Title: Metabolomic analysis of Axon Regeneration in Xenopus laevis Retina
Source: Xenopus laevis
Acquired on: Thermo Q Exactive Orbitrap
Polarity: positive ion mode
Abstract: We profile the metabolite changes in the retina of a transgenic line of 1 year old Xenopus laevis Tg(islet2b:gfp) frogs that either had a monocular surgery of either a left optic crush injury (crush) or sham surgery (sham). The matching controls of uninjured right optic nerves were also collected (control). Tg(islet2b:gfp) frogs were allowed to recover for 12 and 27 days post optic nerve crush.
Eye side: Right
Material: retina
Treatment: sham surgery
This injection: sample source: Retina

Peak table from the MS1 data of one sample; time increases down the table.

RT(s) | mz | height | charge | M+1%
45 | 173.0781 | 8.6e5 | - | -
45 | 160.1329 | 8.6e5 | - | -
45 | 126.1277 | 8.6e5 | - | -
45 | 576.4092 | 8.4e5 | 1 | 31
45 | 233.0781 | 8.4e5 | - | -
45 | 610.3703 | 8.2e5 | 1 | 29
45 | 195.1224 | 8.2e5 | - | -
45 | 326.3773 | 8.2e5 | 1 | 24
45 | 313.1977 | 8.1e5 | - | -
45 | 393.2084 | 8.1e5 | 1 | 16
45 | 587.2734 | 8.0e5 | 1 | 27
45 | 270.2785 | 7.9e5 | 1 | 23
45 | 141.1384 | 7.8e5 | - | -
45 | 168.1573 | 7.8e5 | - | -
45 | 553.3125 | 7.7e5 | 1 | 33
45 | 449.2862 | 7.6e5 | 1 | 25
45 | 342.3358 | 7.6e5 | 1 | 29
45 | 597.3385 | 7.5e5 | 1 | 36
45 | 566.3441 | 7.5e5 | 1 | 35
45 | 631.2996 | 7.5e5 | 1 | 35
45 | 488.3569 | 7.4e5 | 1 | 34
45 | 493.3123 | 7.4e5 | 1 | 27
45 | 453.2085 | 7.3e5 | 1 | 22
45 | 509.2865 | 7.3e5 | 1 | 17
45 | 212.1488 | 7.2e5 | - | -
45 | 432.2794 | 7.1e5 | 1 | 20
45 | 146.9801 | 7.1e5 | - | -
45 | 522.3182 | 7.0e5 | 1 | 29
45 | 314.3045 | 6.8e5 | 1 | 18
45 | 196.2056 | 6.7e5 | - | -
45 | 331.2082 | 6.6e5 | - | -
45 | 620.4354 | 6.6e5 | 1 | 33
45 | 301.0745 | 6.6e5 | - | -
45 | 90.9770 | 6.5e5 | - | -
45 | 641.3647 | 6.2e5 | 1 | 37
45 | 483.2472 | 6.2e5 | 1 | 26
45 | 543.2473 | 6.1e5 | 1 | 27
45 | 527.2733 | 6.1e5 | 1 | 37
45 | 444.3308 | 5.8e5 | 1 | 27
45 | 240.1800 | 5.6e5 | - | -
45 | 348.3252 | 5.4e5 | 1 | 24
45 | 393.2848 | 5.4e5 | 1 | 27
45 | 654.3962 | 5.4e5 | 1 | 29
45 | 251.1847 | 5.3e5 | - | -
45 | 182.1900 | 5.2e5 | - | -
45 | 150.1275 | 5.2e5 | - | -
45 | 675.3256 | 5.1e5 | 1 | 46
45 | 242.2837 | 5.1e5 | - | -
45 | 537.3385 | 5.0e5 | 1 | 28
45 | 478.2919 | 4.9e5 | 1 | 22
45 | 460.2681 | 4.9e5 | 1 | 26
45 | 698.4225 | 4.9e5 | 1 | 41
45 | 719.3518 | 4.7e5 | 1 | 33
45 | 371.0914 | 4.6e5 | - | -
45 | 158.1537 | 4.5e5 | - | -
45 | 130.1589 | 4.5e5 | - | -
45 | 497.2345 | 4.5e5 | - | -
45 | 302.2836 | 4.4e5 | - | -
45 | 476.3055 | 4.4e5 | 1 | 20
45 | 437.2346 | 4.4e5 | 1 | 23
45 | 172.1692 | 4.4e5 | - | -
45 | 111.0918 | 4.4e5 | - | -
45 | 340.3202 | 4.3e5 | - | -
45 | 255.1561 | 4.3e5 | - | -
45 | 453.1662 | 4.2e5 | 1 | 33
45 | 127.1229 | 4.1e5 | - | -
45 | 342.1009 | 4.1e5 | 1 | 15
45 | 465.2603 | 4.1e5 | 1 | 28
45 | 432.2370 | 4.0e5 | 1 | 23
45 | 439.2210 | 4.0e5 | - | -
45 | 368.4242 | 4.0e5 | - | -
45 | 308.2424 | 4.0e5 | - | -
45 | 421.3162 | 4.0e5 | 1 | 25
45 | 202.1797 | 4.0e5 | - | -
45 | 685.3908 | 3.9e5 | 1 | 37
45 | 239.1484 | 3.9e5 | - | -
45 | 122.0964 | 3.9e5 | - | -
45 | 664.4615 | 3.9e5 | 1 | 35
45 | 129.1385 | 3.9e5 | - | -
45 | 368.3514 | 3.8e5 | - | -
45 | 186.1849 | 3.8e5 | - | -
45 | 405.2601 | 3.8e5 | - | -
45 | 313.3204 | 3.8e5 | - | -
45 | 328.2321 | 3.8e5 | - | -
45 | 499.2210 | 3.8e5 | - | -
45 | 425.2862 | 3.8e5 | - | -
45 | 121.9744 | 3.8e5 | - | -
45 | 571.2995 | 3.7e5 | 1 | 27
45 | 414.3355 | 3.7e5 | - | -
45 | 156.0418 | 3.7e5 | - | -
45 | 188.1641 | 3.7e5 | - | -
45 | 366.2912 | 3.6e5 | 1 | 18
45 | 140.0680 | 3.4e5 | - | -
45 | 174.1486 | 3.4e5 | - | -
45 | 169.1598 | 3.4e5 | - | -
45 | 330.3147 | 3.3e5 | - | -
45 | 91.0545 | 3.3e5 | - | -
45 | 200.2005 | 3.3e5 | - | -
45 | 172.9794 | 3.3e5 | - | -
45 | 240.9665 | 3.3e5 | - | -
45 | 299.3052 | 3.3e5 | - | -
45 | 228.2318 | 3.2e5 | - | -
45 | 581.3646 | 3.2e5 | 1 | 35
45 | 114.1278 | 3.2e5 | - | -
45 | 374.3407 | 3.2e5 | - | -
45 | 148.0965 | 3.2e5 | - | -
45 | 708.4878 | 3.1e5 | 1 | 37
45 | 387.0861 | 3.1e5 | - | -
45 | 141.1020 | 3.0e5 | - | -
45 | 193.1809 | 3.0e5 | - | -
45 | 338.2600 | 3.0e5 | - | -
45 | 136.1119 | 3.0e5 | - | -
45 | 254.2836 | 3.0e5 | - | -
45 | 280.2993 | 2.9e5 | - | -
45 | 120.0808 | 2.9e5 | - | -
45 | 270.3148 | 2.9e5 | - | -
45 | 285.2896 | 2.9e5 | - | -
45 | 258.2785 | 2.8e5 | - | -
45 | 437.1923 | 2.8e5 | - | -
45 | 158.9638 | 2.8e5 | - | -
45 | 271.2739 | 2.8e5 | - | -
45 | 226.9509 | 2.8e5 | - | -
45 | 272.2940 | 2.8e5 | - | -
45 | 179.0634 | 2.8e5 | - | -
45 | 268.2111 | 2.8e5 | - | -
45 | 144.1381 | 2.7e5 | - | -
45 | 250.2008 | 2.6e5 | - | -
45 | 443.3332 | 2.6e5 | - | -
45 | 729.4169 | 2.6e5 | 1 | 24
45 | 481.2608 | 2.6e5 | - | -
45 | 520.3316 | 2.5e5 | - | -
45 | 206.1019 | 2.5e5 | - | -
45 | 210.1332 | 2.5e5 | - | -
45 | 398.2404 | 2.5e5 | - | -
45 | 615.3259 | 2.5e5 | 1 | 41
45 | 214.2161 | 2.5e5 | - | -
45 | 400.3047 | 2.5e5 | - | -
45 | 479.3579 | 2.5e5 | - | -
45 | 434.2658 | 2.4e5 | - | -
45 | 285.3273 | 2.4e5 | - | -
45 | 116.1435 | 2.4e5 | - | -
45 | 190.1070 | 2.4e5 | - | -
45 | 100.1124 | 2.4e5 | - | -
45 | 277.0770 | 2.4e5 | - | -
45 | 541.2608 | 2.3e5 | - | -
45 | 312.3617 | 2.3e5 | - | -
45 | 495.0892 | 2.3e5 | - | -
45 | 763.3780 | 2.3e5 | - | -
45 | 483.1642 | 2.3e5 | - | -
45 | 165.1383 | 2.2e5 | - | -
45 | 472.3620 | 2.2e5 | - | -
45 | 625.3906 | 2.2e5 | - | -
45 | 449.3475 | 2.2e5 | - | -
45 | 356.3150 | 2.1e5 | - | -
45 | 242.2472 | 2.1e5 | - | -
45 | 317.0484 | 2.1e5 | - | -
45 | 405.0523 | 2.1e5 | - | -
45 | 391.1925 | 2.1e5 | - | -
45 | 114.0663 | 2.1e5 | - | -
45 | 289.1404 | 2.0e5 | - | -
45 | 742.4488 | 2.0e5 | - | -
45 | 71.0820 | 2.0e5 | - | -
45 | 117.1023 | 2.0e5 | - | -
45 | 296.2425 | 1.9e5 | - | -
45 | 438.3779 | 1.9e5 | - | -
45 | 169.1696 | 1.9e5 | - | -
45 | 399.3070 | 1.9e5 | - | -
45 | 303.1408 | 1.9e5 | - | -
45 | 394.3517 | 1.9e5 | - | -
45 | 134.0962 | 1.9e5 | - | -
45 | 421.2333 | 1.8e5 | - | -
45 | 158.1173 | 1.8e5 | - | -
45 | 659.3516 | 1.8e5 | - | -
45 | 124.0757 | 1.8e5 | - | -
45 | 148.1329 | 1.7e5 | - | -
45 | 130.0861 | 1.7e5 | - | -
45 | 172.1329 | 1.7e5 | - | -
45 | 414.2142 | 1.7e5 | - | -
45 | 259.1147 | 1.7e5 | - | -
45 | 336.2735 | 1.7e5 | - | -
45 | 299.1205 | 1.7e5 | - | -
45 | 516.2940 | 1.7e5 | - | -
45 | 429.3177 | 1.6e5 | - | -
45 | 294.2786 | 1.6e5 | - | -
45 | 108.0810 | 1.6e5 | - | -
45 | 807.4042 | 1.6e5 | - | -
45 | 222.1696 | 1.6e5 | - | -
45 | 455.1950 | 1.6e5 | - | -
45 | 564.3578 | 1.5e5 | - | -
45 | 228.1954 | 1.5e5 | - | -
45 | 525.2871 | 1.5e5 | - | -
45 | 328.3201 | 1.5e5 | - | -
45 | 326.2529 | 1.5e5 | - | -
45 | 461.3474 | 1.5e5 | - | -
45 | 169.1332 | 1.5e5 | - | -
45 | 310.2731 | 1.5e5 | - | -
45 | 370.3670 | 1.5e5 | - | -
45 | 341.2653 | 1.5e5 | - | -
45 | 219.0946 | 1.5e5 | - | -
45 | 252.1436 | 1.5e5 | - | -
